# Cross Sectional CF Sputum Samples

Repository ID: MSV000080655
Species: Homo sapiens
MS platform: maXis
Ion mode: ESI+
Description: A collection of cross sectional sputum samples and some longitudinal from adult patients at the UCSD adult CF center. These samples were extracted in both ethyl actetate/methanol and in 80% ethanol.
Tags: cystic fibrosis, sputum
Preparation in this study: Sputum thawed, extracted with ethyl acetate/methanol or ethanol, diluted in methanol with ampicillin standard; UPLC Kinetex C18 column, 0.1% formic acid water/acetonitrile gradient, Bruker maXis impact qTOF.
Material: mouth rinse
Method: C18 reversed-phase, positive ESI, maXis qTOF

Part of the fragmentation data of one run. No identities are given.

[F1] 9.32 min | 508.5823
508.584:100 490.538:13 482.260:11 465.213:12 406.011:13 313.110:11 299.176:12 290.174:11 284.329:13 270.322:13 266.276:12 259.959:14 256.308:11 256.273:17 254.247:13 241.964:17 233.146:12 80.946:13

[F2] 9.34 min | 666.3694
646.298:10 623.320:13 622.318:48 621.310:100 566.254:21 565.252:36 510.184:14 509.186:47 497.457:9 454.122:11 431.936:9 335.177:13 279.111:12 260.212:9 245.007:9 243.181:8 241.190:11 223.050:21

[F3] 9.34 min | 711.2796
661.300:8 652.473:8 645.299:10 644.304:25 643.294:100 622.223:8 621.310:10 565.258:11 509.186:14 335.171:14 335.146:7 253.056:9 252.753:8 197.132:10 196.878:7 177.106:8 176.076:8 86.097:8

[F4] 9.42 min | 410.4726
410.471:100 408.467:9 371.022:8 368.201:10 366.152:9 338.756:12 310.313:9 307.225:9 284.812:9 242.280:9 199.167:8 191.040:9 186.225:19 185.879:10 184.883:13 176.071:11 172.029:12 165.008:8

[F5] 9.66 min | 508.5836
508.585:100 506.576:7 437.355:7 427.183:7 322.127:7 282.897:7 270.313:8 256.299:7 256.258:8 254.283:14 216.953:7 216.918:8 184.883:8 165.021:8 162.047:7 133.085:9 88.079:8 87.978:8

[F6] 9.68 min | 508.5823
508.581:100 506.560:17 344.764:11 325.163:11 289.160:10 284.326:10 256.267:18 254.828:13 250.150:11 243.845:10 237.078:11 234.000:12 195.965:11 194.024:10 184.886:11 163.068:10 148.003:11 138.116:11

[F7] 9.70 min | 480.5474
480.550:100 476.492:4 361.448:4 326.719:4 284.293:3 270.319:3 256.301:4 256.259:16 252.879:4 242.280:5 228.266:4 228.233:7 216.919:4 209.072:4 177.106:4 158.968:4 133.088:4 88.083:4

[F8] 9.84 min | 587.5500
587.551:100 442.306:10 401.287:13 374.903:12 320.882:10 278.905:10 266.974:10 248.085:9 243.227:13 228.919:10 226.968:12 226.947:11 216.924:16 197.026:10 184.891:23 178.094:13 132.981:13 95.084:10

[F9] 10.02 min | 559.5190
559.517:100 557.444:12 557.317:11 426.755:12 298.837:12 263.965:11 263.772:12 261.066:11 255.174:12 242.845:14 226.952:12 213.973:12 184.889:21 156.983:19 123.041:11 105.000:13 103.986:12 90.976:12

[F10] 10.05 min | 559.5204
559.518:100 449.346:13 422.050:14 421.793:15 398.822:13 373.200:13 372.229:15 334.965:13 283.148:14 264.974:14 258.273:14 242.850:22 226.952:13 216.922:12 184.889:15 158.961:26 111.118:14 90.979:26

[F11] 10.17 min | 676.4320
676.438:100 439.169:26 343.791:41 335.978:25 318.878:25 315.017:26 291.081:25 264.848:26 242.846:29 218.921:25 216.921:46 216.839:25 206.897:25 196.893:28 190.022:30 184.886:25 142.943:51 121.094:38

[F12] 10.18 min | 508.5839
508.583:100 491.355:12 427.249:11 389.195:11 282.062:10 270.318:13 265.907:15 254.284:15 250.887:10 224.886:10 201.009:11 190.026:12 163.000:11 161.951:11 135.002:13 109.099:11 90.977:10 53.905:11

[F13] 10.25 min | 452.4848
452.483:100 326.351:5 294.847:4 284.813:5 284.291:5 284.169:4 258.133:5 256.261:5 242.280:4 229.241:4 228.234:13 216.125:4 200.198:13 191.015:5 190.017:5 188.024:4 176.076:4 147.014:5

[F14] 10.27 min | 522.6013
522.604:100 520.565:16 520.460:12 480.527:18 352.157:13 337.116:13 298.312:13 283.269:11 282.302:12 270.308:12 242.283:24 190.895:14 184.884:14 164.973:13 158.966:18 147.009:11 135.005:24 90.975:16

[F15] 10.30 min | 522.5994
522.598:100 520.576:12 343.220:10 319.233:11 313.114:10 270.314:11 263.972:14 245.992:9 241.136:11 234.089:12 228.066:11 216.921:12 213.053:9 196.110:11 194.008:10 193.073:10 176.092:15 124.930:10

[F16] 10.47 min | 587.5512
587.550:100 417.264:7 395.925:8 263.875:9 254.054:7 249.970:8 216.924:18 206.892:8 195.011:8 190.018:8 189.855:8 187.106:9 184.887:8 169.026:8 166.931:8 149.113:9 138.907:9 90.976:7

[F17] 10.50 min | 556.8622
494.575:35 452.067:37 357.368:44 357.206:41 352.805:68 315.969:34 295.905:48 271.102:36 226.954:45 216.918:62 206.891:57 196.867:100 184.892:35 177.111:37 170.059:34 162.998:69 152.008:40 146.977:37

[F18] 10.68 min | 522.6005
522.600:100 520.588:6 498.794:4 340.107:4 307.013:3 293.762:3 282.860:3 282.319:3 270.314:7 259.127:4 247.134:3 216.918:5 176.062:3 158.967:5 158.025:3 104.006:3 90.978:7 85.103:4

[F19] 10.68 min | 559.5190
559.522:100 556.238:6 491.350:7 362.918:6 344.798:6 311.088:6 298.020:6 295.892:7 284.813:7 253.925:8 252.877:7 242.943:7 218.926:6 195.973:6 168.038:8 167.006:7 162.053:10 135.054:9

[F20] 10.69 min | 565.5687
371.161:16 328.365:15 327.334:30 311.317:25 310.313:94 309.324:28 299.307:16 283.283:28 282.279:100 233.021:15 226.244:13 184.890:20 176.063:26 158.964:14 151.933:13 140.067:14 132.990:13 89.059:14

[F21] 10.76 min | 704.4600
704.459:84 669.230:17 668.248:10 667.355:8 667.239:100 433.128:11 419.173:8 392.121:8 333.068:8 321.909:8 302.015:7 279.108:8 276.884:8 218.919:12 216.925:16 165.110:9 119.083:14 98.917:9

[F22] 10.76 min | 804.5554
492.381:8 463.787:7 440.824:6 410.281:7 334.836:7 323.005:7 290.934:7 267.149:7 257.102:8 245.072:7 226.952:17 157.122:8 136.089:8 126.079:13 125.087:11 124.086:100 123.154:7 119.084:12

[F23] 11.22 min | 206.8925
189.099:12 168.079:6 166.118:15 165.110:12 165.087:13 163.093:13 160.089:17 152.197:15 151.064:11 150.065:100 148.086:60 133.890:11 133.077:16 125.083:23 124.087:17 108.063:10 107.064:29 80.949:12

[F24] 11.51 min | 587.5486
587.549:100 585.397:15 492.169:12 441.291:12 288.967:14 267.120:12 259.040:13 249.876:13 239.094:12 235.953:11 226.964:13 187.896:12 168.040:13 164.926:11 160.078:13 121.060:14 90.977:20 82.946:14

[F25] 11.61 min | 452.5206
452.520:100 394.444:9 350.142:9 285.111:11 282.319:10 255.069:10 231.084:10 227.259:12 226.250:10 223.122:10 216.925:17 198.218:10 195.968:11 191.025:11 185.893:9 158.016:10 104.011:10 90.975:17

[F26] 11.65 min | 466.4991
466.499:100 439.289:9 340.359:9 312.319:8 296.344:10 271.286:8 270.337:10 270.291:8 256.271:8 242.248:33 221.112:8 214.217:7 195.970:8 162.034:8 148.011:9 137.099:9 135.010:8 102.093:8

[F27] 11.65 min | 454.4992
452.520:100 425.327:11 421.143:13 303.293:12 285.823:11 258.278:13 254.283:12 228.258:12 219.066:15 218.913:21 212.232:12 203.999:12 168.050:15 160.096:12 134.021:14 105.004:15 90.976:28 80.948:14

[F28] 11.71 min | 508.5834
508.581:100 492.535:13 466.498:23 393.256:12 375.135:14 336.357:14 312.190:12 302.802:13 255.927:14 226.879:13 193.991:13 190.022:13 174.012:13 163.996:13 135.001:13 131.997:16 123.057:13 82.947:19

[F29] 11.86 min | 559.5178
559.518:100 319.050:9 304.079:9 295.884:12 292.948:10 275.057:12 263.961:9 235.041:10 226.974:9 218.921:9 216.948:9 208.983:11 200.853:10 191.014:9 152.966:9 151.142:10 96.922:9 90.977:9

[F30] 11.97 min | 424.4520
424.453:100 298.965:12 270.314:13 252.880:14 243.051:13 232.986:12 230.179:13 228.230:13 212.241:12 200.202:22 185.894:12 147.014:11 134.017:18 130.124:12 126.967:13 116.107:12 88.082:11 82.945:11

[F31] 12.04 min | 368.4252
368.423:100 365.353:6 331.184:11 325.331:8 324.328:9 256.126:10 244.208:14 213.035:7 213.011:10 209.115:8 196.092:11 193.095:9 185.113:13 176.065:12 165.010:14 162.050:10 136.948:10 135.001:7

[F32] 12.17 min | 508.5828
508.584:100 456.025:7 351.147:8 345.160:6 304.073:7 283.285:7 283.175:8 278.016:7 270.312:7 255.228:7 255.057:8 252.062:7 226.948:7 218.875:6 216.919:6 176.063:8 148.932:7 147.009:8

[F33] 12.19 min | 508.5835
508.584:100 506.567:9 366.197:9 284.330:8 253.285:8 216.919:8 209.113:9 200.854:9 190.022:10 176.065:11 169.994:8 167.011:9 166.803:9 165.062:8 150.998:8 132.985:12 107.960:8 90.979:9

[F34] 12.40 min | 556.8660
509.416:30 486.109:39 422.881:60 337.168:30 328.208:30 284.915:32 255.925:26 233.041:28 233.020:72 228.966:28 227.098:27 226.950:60 216.923:100 178.127:33 167.038:28 158.963:30 135.101:30 107.965:34

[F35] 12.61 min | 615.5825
615.581:100 421.196:12 385.984:12 344.938:13 309.847:14 307.929:13 272.977:12 261.024:13 226.949:19 218.918:16 217.046:12 208.894:12 184.891:14 176.063:30 158.961:14 149.048:15 123.121:14 90.976:13

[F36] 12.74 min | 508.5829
508.583:100 445.007:4 432.213:3 396.372:3 384.178:3 381.315:3 371.165:3 360.849:3 326.821:3 282.311:3 281.988:3 242.286:3 235.959:3 190.913:3 177.067:3 120.990:4 119.982:3 107.962:3

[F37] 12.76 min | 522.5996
522.600:100 520.583:3 465.124:2 337.104:2 275.147:2 271.341:2 271.317:2 270.316:6 231.943:2 218.922:2 216.923:3 214.780:2 205.042:2 189.048:2 184.887:2 147.015:2 90.977:4 85.102:3
